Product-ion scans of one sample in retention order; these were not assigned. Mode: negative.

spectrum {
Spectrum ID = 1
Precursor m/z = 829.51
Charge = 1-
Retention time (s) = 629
Peak m/z  intensity
247.17  0.082
249.19  0.549
250.19  0.099
253.09  0.052
301.22  1.000
302.22  0.184
485.28  0.102
537.31  0.160
769.49  0.060
785.67  0.053
}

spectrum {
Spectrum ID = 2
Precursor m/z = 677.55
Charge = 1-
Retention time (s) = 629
Peak m/z  intensity
126.90  0.802
677.45  1.000
}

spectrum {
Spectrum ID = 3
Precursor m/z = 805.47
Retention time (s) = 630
Peak m/z  intensity
126.91  0.942
248.18  0.238
805.46  1.000
}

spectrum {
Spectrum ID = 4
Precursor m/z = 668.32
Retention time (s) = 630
Peak m/z  intensity
116.93  1.000
233.10  0.374
467.22  0.295
533.35  0.640
571.44  0.273
620.48  0.273
}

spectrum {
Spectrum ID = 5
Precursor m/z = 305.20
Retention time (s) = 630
Peak m/z  intensity
219.09  1.000
220.09  0.323
289.17  0.542
305.20  0.828
}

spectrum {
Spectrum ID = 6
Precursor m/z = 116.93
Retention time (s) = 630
Peak m/z  intensity
100.93  0.456
116.93  1.000
}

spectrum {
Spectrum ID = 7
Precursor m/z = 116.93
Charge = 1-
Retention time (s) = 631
Peak m/z  intensity
100.93  0.403
116.93  1.000
}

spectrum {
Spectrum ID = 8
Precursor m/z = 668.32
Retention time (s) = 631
Peak m/z  intensity
116.93  1.000
364.19  0.184
366.19  0.266
533.36  0.343
}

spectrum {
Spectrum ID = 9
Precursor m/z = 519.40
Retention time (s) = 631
Peak m/z  intensity
473.34  0.042
473.39  1.000
474.39  0.379
475.38  0.086
}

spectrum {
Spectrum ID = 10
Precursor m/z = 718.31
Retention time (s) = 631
Peak m/z  intensity
247.17  0.050
312.29  1.000
313.30  0.236
618.28  0.058
718.62  0.051
}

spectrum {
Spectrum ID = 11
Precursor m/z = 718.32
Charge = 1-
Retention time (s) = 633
Peak m/z  intensity
116.93  0.044
312.29  1.000
313.30  0.161
314.30  0.043
718.61  0.043
}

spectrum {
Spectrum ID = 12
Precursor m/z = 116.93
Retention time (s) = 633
Peak m/z  intensity
100.93  0.436
116.93  1.000
}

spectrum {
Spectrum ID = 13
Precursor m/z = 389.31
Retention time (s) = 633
Peak m/z  intensity
329.29  1.000
}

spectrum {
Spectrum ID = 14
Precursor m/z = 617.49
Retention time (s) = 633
Peak m/z  intensity
283.27  0.242
285.27  0.163
363.18  1.000
364.19  0.242
531.37  0.776
532.38  0.391
533.37  0.143
601.45  0.943
602.46  0.382
617.48  0.362
}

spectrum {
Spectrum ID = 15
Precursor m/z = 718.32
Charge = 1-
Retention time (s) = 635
Peak m/z  intensity
247.17  0.063
253.22  0.051
312.29  1.000
313.29  0.236
}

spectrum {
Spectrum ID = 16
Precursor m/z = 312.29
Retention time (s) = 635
Peak m/z  intensity
311.30  1.000
312.30  0.478
}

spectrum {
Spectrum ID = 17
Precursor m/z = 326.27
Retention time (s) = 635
Peak m/z  intensity
325.32  1.000
}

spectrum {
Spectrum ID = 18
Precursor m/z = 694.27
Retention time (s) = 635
Peak m/z  intensity
112.98  1.000
595.37  0.578
}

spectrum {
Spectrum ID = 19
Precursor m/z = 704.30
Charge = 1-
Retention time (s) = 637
Peak m/z  intensity
312.29  0.060
641.58  0.136
642.58  1.000
643.58  0.494
644.58  0.156
}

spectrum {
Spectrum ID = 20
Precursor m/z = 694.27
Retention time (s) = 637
Peak m/z  intensity
256.23  0.854
283.27  0.979
363.69  0.792
597.45  0.958
677.45  1.000
}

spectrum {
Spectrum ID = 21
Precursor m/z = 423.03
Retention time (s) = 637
Peak m/z  intensity
109.03  1.000
}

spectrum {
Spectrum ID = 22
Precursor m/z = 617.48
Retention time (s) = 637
Peak m/z  intensity
126.90  0.092
284.27  0.130
363.18  1.000
364.19  0.129
531.37  0.477
532.38  0.256
601.45  0.633
602.45  0.305
603.45  0.109
617.48  0.204
}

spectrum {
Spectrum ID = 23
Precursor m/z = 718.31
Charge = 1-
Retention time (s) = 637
Peak m/z  intensity
312.29  1.000
313.29  0.169
}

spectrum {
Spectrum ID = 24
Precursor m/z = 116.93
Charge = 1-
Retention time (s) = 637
Peak m/z  intensity
100.93  0.494
116.93  1.000
}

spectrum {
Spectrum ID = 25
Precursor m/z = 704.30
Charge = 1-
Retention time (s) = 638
Peak m/z  intensity
641.57  0.145
642.58  1.000
643.58  0.454
644.58  0.111
}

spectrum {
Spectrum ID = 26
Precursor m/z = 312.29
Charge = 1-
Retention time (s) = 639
Peak m/z  intensity
311.29  1.000
312.29  0.721
}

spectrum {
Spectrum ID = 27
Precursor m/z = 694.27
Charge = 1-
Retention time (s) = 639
Peak m/z  intensity
216.84  0.636
363.18  1.000
}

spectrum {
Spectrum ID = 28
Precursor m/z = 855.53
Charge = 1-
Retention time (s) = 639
Peak m/z  intensity
126.91  0.116
253.09  0.058
255.23  0.085
275.20  0.750
276.20  0.138
301.22  1.000
302.22  0.307
511.29  0.112
537.31  0.146
538.31  0.048
}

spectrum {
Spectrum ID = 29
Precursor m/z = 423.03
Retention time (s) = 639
Peak m/z  intensity
109.03  1.000
365.16  0.831
}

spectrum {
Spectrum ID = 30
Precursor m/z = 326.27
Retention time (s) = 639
Peak m/z  intensity
325.19  1.000
}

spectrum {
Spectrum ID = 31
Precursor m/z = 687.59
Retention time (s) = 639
Peak m/z  intensity
134.90  0.070
641.57  1.000
642.58  0.522
643.58  0.105
}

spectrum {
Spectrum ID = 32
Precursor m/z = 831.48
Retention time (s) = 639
Peak m/z  intensity
249.19  0.955
301.22  1.000
302.22  0.435
303.23  0.180
538.31  0.121
785.67  0.744
786.66  0.295
786.67  0.222
787.68  0.160
831.48  0.537
}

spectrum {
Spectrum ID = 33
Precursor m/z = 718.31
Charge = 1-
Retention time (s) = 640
Peak m/z  intensity
312.29  1.000
313.29  0.260
}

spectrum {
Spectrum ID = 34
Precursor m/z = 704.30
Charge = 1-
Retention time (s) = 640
Peak m/z  intensity
312.29  0.065
641.57  0.202
642.57  1.000
643.58  0.403
644.58  0.120
}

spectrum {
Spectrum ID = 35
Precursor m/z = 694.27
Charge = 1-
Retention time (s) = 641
Peak m/z  intensity
126.90  0.796
216.83  1.000
}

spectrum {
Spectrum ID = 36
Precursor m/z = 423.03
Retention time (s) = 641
Peak m/z  intensity
365.28  1.000
}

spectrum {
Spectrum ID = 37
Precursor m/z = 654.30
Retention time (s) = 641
Peak m/z  intensity
112.99  1.000
118.99  0.084
124.92  0.067
126.91  0.136
162.98  0.139
312.29  0.112
654.35  0.081
}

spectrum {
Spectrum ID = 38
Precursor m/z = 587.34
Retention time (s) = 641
Peak m/z  intensity
112.99  0.436
255.23  0.400
283.27  0.418
533.35  1.000
534.36  0.498
542.44  0.236
585.43  0.169
}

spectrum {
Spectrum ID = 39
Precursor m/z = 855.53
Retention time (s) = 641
Peak m/z  intensity
126.91  0.196
255.23  0.044
255.24  0.044
275.20  0.651
276.21  0.149
301.22  1.000
302.22  0.115
511.30  0.054
537.30  0.150
855.51  0.045
}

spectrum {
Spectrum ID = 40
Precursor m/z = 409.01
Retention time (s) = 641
Peak m/z  intensity
311.30  0.426
313.30  0.433
389.25  1.000
390.26  0.667
407.27  0.277
409.21  0.291
409.27  0.525
409.31  0.879
}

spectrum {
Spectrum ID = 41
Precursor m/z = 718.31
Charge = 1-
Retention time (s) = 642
Peak m/z  intensity
312.29  1.000
313.29  0.169
578.27  0.047
}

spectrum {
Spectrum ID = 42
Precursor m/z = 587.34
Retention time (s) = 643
Peak m/z  intensity
112.99  0.185
114.93  0.133
255.23  1.000
256.23  0.147
283.26  0.343
430.29  0.168
526.26  0.140
533.35  0.766
534.36  0.448
542.44  0.199
}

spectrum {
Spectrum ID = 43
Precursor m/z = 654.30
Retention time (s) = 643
Peak m/z  intensity
112.99  0.586
118.99  0.426
126.90  0.045
137.01  0.052
162.98  1.000
312.29  0.334
313.29  0.095
325.31  0.051
347.22  0.050
398.12  0.040
}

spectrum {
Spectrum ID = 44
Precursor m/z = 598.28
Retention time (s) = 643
Peak m/z  intensity
116.93  0.087
126.90  0.097
269.25  0.168
299.20  0.411
300.21  0.162
533.35  1.000
534.35  0.551
535.35  0.171
536.35  0.092
578.27  0.083
}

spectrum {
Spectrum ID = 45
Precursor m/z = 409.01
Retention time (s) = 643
Peak m/z  intensity
253.21  0.394
311.30  0.312
312.28  0.303
389.26  1.000
390.25  0.565
391.25  0.410
409.31  0.918
}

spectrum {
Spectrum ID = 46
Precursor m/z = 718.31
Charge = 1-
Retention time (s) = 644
Peak m/z  intensity
312.29  1.000
313.29  0.218
}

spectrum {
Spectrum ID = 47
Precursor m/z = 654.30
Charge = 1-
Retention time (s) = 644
Peak m/z  intensity
112.99  0.177
118.99  0.452
162.98  1.000
312.29  0.414
313.29  0.083
}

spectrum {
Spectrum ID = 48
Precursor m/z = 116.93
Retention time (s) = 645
Peak m/z  intensity
100.93  0.459
116.93  1.000
}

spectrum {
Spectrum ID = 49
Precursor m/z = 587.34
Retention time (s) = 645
Peak m/z  intensity
112.99  0.559
128.58  0.136
245.45  0.151
255.23  0.432
283.26  0.271
365.16  0.145
533.35  1.000
534.36  0.173
535.35  0.151
542.44  0.129
}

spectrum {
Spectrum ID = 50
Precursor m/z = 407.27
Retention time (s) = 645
Peak m/z  intensity
126.91  0.127
311.30  0.361
363.36  0.187
389.26  1.000
390.25  0.177
390.26  0.147
407.27  0.284
}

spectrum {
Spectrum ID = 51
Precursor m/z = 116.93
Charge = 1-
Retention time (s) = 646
Peak m/z  intensity
100.93  0.333
116.93  1.000
}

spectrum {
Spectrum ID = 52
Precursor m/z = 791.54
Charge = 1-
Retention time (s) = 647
Peak m/z  intensity
116.93  0.489
126.90  0.335
249.19  0.229
251.20  0.213
255.23  0.585
791.49  0.271
791.54  1.000
}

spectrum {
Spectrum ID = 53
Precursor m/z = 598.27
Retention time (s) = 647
Peak m/z  intensity
163.10  0.073
254.98  0.054
280.17  0.054
297.25  0.053
299.20  0.247
300.20  0.059
533.35  1.000
534.35  0.398
535.35  0.134
}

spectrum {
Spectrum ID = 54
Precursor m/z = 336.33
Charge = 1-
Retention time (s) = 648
Peak m/z  intensity
336.33  1.000
}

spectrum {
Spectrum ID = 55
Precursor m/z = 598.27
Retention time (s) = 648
Peak m/z  intensity
126.91  0.079
299.20  0.085
300.21  0.133
533.35  1.000
534.36  0.429
535.35  0.224
536.34  0.110
578.27  0.085
}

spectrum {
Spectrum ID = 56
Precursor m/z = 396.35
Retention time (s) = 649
Peak m/z  intensity
336.33  1.000
}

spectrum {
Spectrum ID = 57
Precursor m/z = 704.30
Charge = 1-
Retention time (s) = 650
Peak m/z  intensity
312.29  0.136
641.57  0.174
642.57  1.000
643.58  0.382
644.57  0.124
}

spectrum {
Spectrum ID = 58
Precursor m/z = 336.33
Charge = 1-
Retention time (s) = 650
Peak m/z  intensity
336.33  1.000
}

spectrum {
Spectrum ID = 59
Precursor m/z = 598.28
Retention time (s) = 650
Peak m/z  intensity
247.17  0.066
254.98  0.091
299.20  0.136
494.26  0.104
532.00  0.072
533.35  1.000
534.35  0.625
535.35  0.315
}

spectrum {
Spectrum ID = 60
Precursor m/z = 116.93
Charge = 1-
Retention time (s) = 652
Peak m/z  intensity
100.93  0.484
116.93  1.000
}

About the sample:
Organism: Asparagopsis taxiformis
Instrument: Bruker timsTOF
Study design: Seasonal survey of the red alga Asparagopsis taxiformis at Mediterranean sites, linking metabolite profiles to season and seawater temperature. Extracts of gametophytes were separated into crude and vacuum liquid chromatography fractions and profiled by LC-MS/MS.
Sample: material: gametophyte thalli; time: Winter; sampling year: 2021; temp: 20; chromatography: Reversed phase; Phenomenex Kinetex C18 (50 x 2.1mm,1.7um)
Dataset: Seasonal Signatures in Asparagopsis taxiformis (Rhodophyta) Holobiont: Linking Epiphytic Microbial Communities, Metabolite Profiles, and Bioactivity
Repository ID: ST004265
